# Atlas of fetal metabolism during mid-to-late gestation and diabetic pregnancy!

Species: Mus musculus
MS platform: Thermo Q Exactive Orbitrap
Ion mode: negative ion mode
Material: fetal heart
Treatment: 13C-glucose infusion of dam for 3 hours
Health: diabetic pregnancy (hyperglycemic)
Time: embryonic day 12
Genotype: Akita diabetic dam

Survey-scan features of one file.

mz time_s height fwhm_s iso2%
187.0602 441 1.5e5 25 -
205.0344 441 1.3e5 22 -
120.0370 441 1.2e5 37 -
248.0715 441 1.1e5 22 -
432.1288 441 1.1e5 28 -
162.0477 441 1.0e5 31 -
636.1748 441 9.4e4 12 -
95.0125 441 8.3e4 31 -
222.0614 441 7.4e4 28 -
631.1398 441 7.1e4 12 -
198.0068 441 6.8e4 22 -
103.0298 441 5.0e4 31 -
329.1236 441 5.0e4 53 -
492.1201 441 4.9e4 25 -
507.1008 441 4.8e4 15 -
407.0791 441 4.7e4 18 -
179.9963 441 4.4e4 28 -
122.0438 441 4.2e4 22 -
757.1307 441 3.7e4 12 -
99.0073 441 3.7e4 51 -
309.1210 441 2.7e4 25 -
309.0871 445 2.5e5 25 -
131.0337 445 1.9e5 41 -
755.1345 445 1.8e5 15 -
114.0265 445 1.6e5 34 -
102.0265 445 1.3e5 34 -
880.1496 445 1.1e5 15 -
136.0505 445 6.1e4 34 -
88.0307 445 5.8e4 15 -
224.0557 445 5.6e4 22 -
440.0370 445 4.1e4 18 -
208.0243 445 3.6e4 12 -
308.1171 445 3.0e4 31 -
124.0181 448 2.1e5 31 -
190.0135 448 1.1e5 22 -
248.9817 448 8.2e4 12 -
877.1217 448 6.8e4 16 -
197.0573 448 6.5e4 22 -
163.0512 448 6.1e4 25 -
81.9515 448 5.9e4 19 -
215.0098 448 5.9e4 78 -
72.0158 448 5.3e4 38 -
116.0339 448 5.1e4 56 -
93.9713 448 5.1e4 28 -
117.0365 448 3.4e4 18 -
90.0174 448 3.2e4 28 -
94.9894 448 2.6e4 25 -
163.9987 451 2.3e5 31 -
999.1087 451 1.4e5 25 -
250.0200 451 1.2e5 28 -
294.0955 451 1.2e5 22 -
145.0400 451 9.9e4 34 -
811.5873 451 8.5e4 19 -
112.0503 451 7.8e4 117 -
167.9961 451 7.6e4 25 -
125.9869 451 7.0e4 25 -
73.5672 451 5.9e4 22 -
936.6006 451 5.4e4 12 -
128.0063 451 5.2e4 16 -
209.0086 451 5.1e4 12 -
207.9890 451 5.0e4 31 -
197.9746 451 4.6e4 31 -
128.0011 451 3.7e4 19 -
185.0445 451 3.4e4 47 -
376.0312 451 2.8e4 19 -
84.0078 454 2.1e5 615 -
374.0363 454 1.7e5 28 -
331.1449 454 1.5e5 22 -
173.0444 454 1.3e5 59 -
145.0794 454 1.1e5 25 -
145.0544 454 9.6e4 13 -
170.0448 454 9.5e4 31 -
328.1348 454 6.6e4 19 -
262.0566 454 5.8e4 31 -
937.6005 454 5.6e4 12 -
232.0820 454 4.0e4 25 -
195.0294 454 3.1e4 60 -
148.0707 457 2.1e5 25 -
279.0767 457 1.3e5 41 -
146.0578 457 9.9e4 22 -
110.0070 457 8.0e4 19 -
349.0655 457 7.6e4 16 -
395.0794 457 7.2e4 22 -
167.0426 457 6.4e4 28 -
846.1134 457 4.5e4 13 -
182.9975 457 4.3e4 16 -
358.0809 457 4.2e4 22 -
526.1182 457 3.8e4 16 -
273.0751 457 3.5e4 16 -
291.0855 457 3.4e4 16 -
396.0057 457 3.2e4 31 -
185.0808 457 2.5e4 31 -
912.1305 460 1.8e5 22 -
73.5679 460 1.5e5 16 -
145.0551 460 1.0e5 19 -
276.0851 460 9.8e4 25 -
311.1092 460 9.8e4 22 -
596.0844 460 8.8e4 22 -
771.0617 460 8.2e4 28 -
721.0988 460 7.5e4 19 -
771.1198 460 7.3e4 13 -
188.1031 460 5.6e4 19 -
896.0757 460 4.9e4 22 -
257.1027 460 4.6e4 22 -
317.1294 460 4.5e4 16 -
808.1696 460 4.0e4 13 -
173.0346 460 4.0e4 15 -
585.1236 460 3.9e4 34 -
256.0605 460 3.9e4 16 -
361.0919 460 3.9e4 19 -
376.1006 460 3.5e4 31 -
313.1179 460 3.0e4 16 -
73.6794 460 3.0e4 13 -
490.1490 460 2.7e4 16 -
320.0651 463 2.6e5 25 -
521.0328 463 1.8e5 25 -
113.0343 463 1.7e5 28 -
646.0473 463 9.7e4 25 -
121.0398 463 7.2e4 47 -
119.9747 463 5.3e4 22 -
253.0562 463 5.1e4 34 -
249.0617 463 4.7e4 15 -
241.0113 463 4.3e4 41 -
411.9829 463 4.1e4 34 -
446.1443 463 3.9e4 19 -
270.0287 463 3.4e4 28 -
213.0775 463 3.1e4 132 -
113.0595 463 2.6e4 31 -
111.0188 463 2.6e4 43 -
156.1018 463 2.4e4 28 -
444.1713 466 2.0e5 22 -
297.9720 466 1.6e5 28 -
569.1858 466 1.4e5 19 -
196.0278 466 1.2e5 25 -
321.1299 466 9.4e4 22 -
343.0812 466 8.3e4 41 -
396.0179 466 6.7e4 34 -
266.0877 466 6.4e4 31 -
316.0339 466 3.8e4 22 -
523.0285 466 2.9e4 12 -
299.0242 469 2.4e5 25 -
264.1086 469 1.9e5 25 -
221.0762 469 1.6e5 22 -
471.1041 469 1.4e5 22 -
377.0013 469 1.3e5 19 -
175.0601 469 1.2e5 69 -
661.1032 469 1.2e5 13 -
292.0583 469 8.6e4 22 -
286.9775 469 7.7e4 25 -
399.0943 469 7.6e4 19 -
414.0844 469 7.6e4 16 -
536.0885 469 7.1e4 13 -
667.1206 469 7.0e4 22 -
203.0553 469 7.0e4 65 -
255.0086 469 6.1e4 25 -
418.1132 469 4.8e4 19 -
298.0281 469 4.4e4 16 -
135.0437 469 2.8e4 44 -
449.1073 469 2.8e4 13 -
417.0944 472 2.6e5 16 -
433.0560 472 1.4e5 16 -
431.0903 472 1.3e5 19 -
628.1758 472 6.2e4 16 -
236.0770 472 4.6e4 66 -
236.0229 472 4.0e4 22 -
376.0051 472 3.8e4 13 -
184.9325 472 3.7e4 187 -
154.0861 472 3.7e4 208 -
278.2484 472 2.5e4 19 -
342.0970 472 2.3e4 13 -
130.9996 476 2.2e5 18 -
191.0552 476 1.4e5 47 -
432.0877 476 1.0e5 13 -
308.0417 476 7.3e4 22 -
217.0823 476 6.9e4 18 -
339.0623 476 6.1e4 16 -
199.0367 476 4.6e4 18 -
302.0988 476 4.3e4 15 -
201.0398 476 3.6e4 47 -
182.9462 476 3.5e4 66 -
136.0394 476 3.2e4 44 -
145.0495 479 2.7e5 22 -
144.0052 479 2.3e5 56 -
573.1266 479 1.5e5 15 -
271.0603 479 1.5e5 15 -
293.0422 479 1.5e5 12 -
579.1468 479 1.3e5 15 -
290.0623 479 1.1e5 19 -
324.0931 479 1.1e5 25 -
594.1401 479 9.8e4 12 -
344.0054 479 6.9e4 19 -
180.0291 479 5.9e4 53 -
148.0440 479 5.8e4 18 -
326.1085 479 5.7e4 15 -
455.0945 479 5.7e4 16 -
488.1611 479 5.3e4 16 -
71.5150 479 4.6e4 22 -
364.0372 479 4.4e4 15 -
390.0335 479 3.5e4 13 -
497.1476 479 3.1e4 16 -
